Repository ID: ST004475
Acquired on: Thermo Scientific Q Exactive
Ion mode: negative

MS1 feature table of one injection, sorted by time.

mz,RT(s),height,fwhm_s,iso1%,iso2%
128.999,88,2.6e5,19,-,-
144.870,88,1.2e5,18,-,-
227.023,88,7.8e4,14,-,-
139.023,88,7.4e4,17,-,-
252.942,88,5.2e4,18,-,-
162.908,88,3.5e4,16,-,-
130.957,89,9.5e4,16,-,-
170.829,89,8.3e4,12,-,-
132.946,89,7.9e4,18,-,-
121.944,89,5.3e4,14,-,-
162.982,89,3.8e4,4,-,-
168.030,89,3.7e4,27,-,-
146.867,90,1.1e5,19,-,-
168.914,90,1.1e5,17,-,-
173.968,90,5.1e4,12,-,-
148.864,90,4.2e4,15,-,-
261.134,90,3.9e4,10,-,-
155.108,90,3.2e4,8,-,-
115.004,90,1.3e5,8,-,-
248.973,90,1.3e5,16,-,-
869.610,90,9.3e4,18,-,-
762.507,90,4.1e4,11,-,-
163.840,91,1.1e5,22,-,-
165.837,91,1.1e5,17,-,-
130.996,91,1.7e5,22,-,-
131.035,91,1.2e5,26,-,-
249.027,91,6.4e4,16,-,-
151.061,91,6.2e4,49,-,-
94.991,91,4.5e4,14,-,-
125.024,91,3.3e4,19,-,-
140.072,91,3.1e4,24,-,-
816.531,92,1.4e5,17,-,-
250.019,92,3.8e4,12,-,-
818.527,92,3.6e4,15,-,-
143.023,92,3.6e4,5,-,-
86.025,92,3.4e4,8,-,-
134.866,93,3.5e5,4,-,-
198.954,93,1.1e5,16,-,-
792.531,93,5.8e4,15,-,-
844.563,93,4.7e4,16,-,-
